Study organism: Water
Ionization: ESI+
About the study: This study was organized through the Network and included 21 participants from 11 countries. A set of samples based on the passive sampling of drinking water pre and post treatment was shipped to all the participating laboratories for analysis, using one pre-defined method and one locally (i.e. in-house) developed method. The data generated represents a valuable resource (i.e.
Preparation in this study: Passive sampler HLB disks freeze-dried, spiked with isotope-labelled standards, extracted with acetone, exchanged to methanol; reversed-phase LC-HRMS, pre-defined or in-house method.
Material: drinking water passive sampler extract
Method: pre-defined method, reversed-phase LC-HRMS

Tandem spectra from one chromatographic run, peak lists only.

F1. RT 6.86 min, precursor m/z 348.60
# VERY STRONG [> 60 %]
322.181
# MEDIUM [5–25 %]
235.081 / 296.202 / 321.176 / 323.182 / 340.190
# WEAK [≤ 5 %]
249.133 / 261.101 / 341.190 / 341.198

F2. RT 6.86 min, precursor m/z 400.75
# VERY STRONG [> 60 %]
86.058
# STRONG [25–60 %]
98.058 / 98.061 / 112.074 / 150.089
# MEDIUM [5–25 %]
124.070 / 124.074 / 124.077 / 179.119 / 377.165 / 379.171 / 379.177 / 381.186 / 387.148 / 387.156 / 387.167 / 393.157 / 395.169

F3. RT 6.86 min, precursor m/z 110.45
# VERY STRONG [> 60 %]
62.929
# STRONG [25–60 %]
58.064 / 64.925
# MEDIUM [5–25 %]
51.022 / 55.053 / 59.072 / 65.037 / 67.052 / 69.032 / 77.037 / 79.053 / 91.053 / 103.952 / 103.955
# WEAK [≤ 5 %]
53.037 / 56.048 / 81.068

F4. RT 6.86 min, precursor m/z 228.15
# VERY STRONG [> 60 %]
91.053 / 105.066 / 105.069 / 129.067
# STRONG [25–60 %]
70.063 / 93.066 / 93.069 / 98.058 / 107.084 / 115.053 / 117.072 / 119.084 / 121.063 / 128.060 / 131.085 / 135.078 / 143.083 / 145.099

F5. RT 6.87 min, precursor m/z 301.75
# VERY STRONG [> 60 %]
86.058 / 86.061
# STRONG [25–60 %]
98.057 / 105.069 / 124.074 / 124.077 / 131.081 / 143.083 / 147.075 / 147.079 / 152.104 / 161.094 / 169.095 / 173.096 / 241.120 / 296.189 / 296.197 / 297.145

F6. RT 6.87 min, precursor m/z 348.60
# VERY STRONG [> 60 %]
322.181
# MEDIUM [5–25 %]
235.081 / 296.202 / 321.176 / 323.185 / 340.190
# WEAK [≤ 5 %]
86.058 / 249.131 / 341.190 / 341.195

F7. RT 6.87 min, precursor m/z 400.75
# VERY STRONG [> 60 %]
86.058
# STRONG [25–60 %]
179.117
# MEDIUM [5–25 %]
98.058 / 112.074 / 124.074 / 150.089 / 205.129 / 377.173 / 379.166 / 381.172 / 381.186 / 389.162 / 389.170 / 391.175 / 391.183 / 391.194 / 395.177 / 397.178

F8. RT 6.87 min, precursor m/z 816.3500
# VERY STRONG [> 60 %]
657.356 / 657.381 / 667.389
# STRONG [25–60 %]
86.057 / 652.409 / 654.279 / 658.379 / 667.908 / 673.321 / 673.368 / 681.370 / 707.374 / 708.386 / 709.313 / 718.340 / 722.942 / 723.391 / 723.436

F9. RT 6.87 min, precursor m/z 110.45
# VERY STRONG [> 60 %]
62.929
# STRONG [25–60 %]
58.064
# MEDIUM [5–25 %]
51.022 / 53.037 / 55.053 / 59.071 / 64.926 / 65.037 / 67.053 / 69.032 / 77.037 / 79.052 / 91.053 / 103.952 / 103.955
# WEAK [≤ 5 %]
55.018 / 57.069 / 81.068

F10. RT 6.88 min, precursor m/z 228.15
# VERY STRONG [> 60 %]
91.051 / 93.067 / 105.067 / 115.053 / 119.082 / 129.069
# STRONG [25–60 %]
55.052 / 77.037 / 79.052 / 79.055 / 107.083 / 109.063 / 117.065 / 121.063 / 128.061 / 131.083 / 143.083 / 145.099

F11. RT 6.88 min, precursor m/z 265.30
# VERY STRONG [> 60 %]
58.063 / 91.054 / 105.067 / 260.175
# STRONG [25–60 %]
72.080 / 91.051 / 102.090 / 107.048 / 119.085 / 129.067 / 135.076 / 143.083 / 155.084 / 157.098 / 159.080 / 161.096 / 162.108 / 162.113

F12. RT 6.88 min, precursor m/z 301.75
# VERY STRONG [> 60 %]
86.059
# STRONG [25–60 %]
98.058 / 105.069 / 110.058 / 124.070 / 124.074 / 124.078 / 129.067 / 131.083 / 135.075 / 145.100 / 152.108 / 155.084 / 161.094 / 167.078 / 179.113 / 185.093 / 295.166
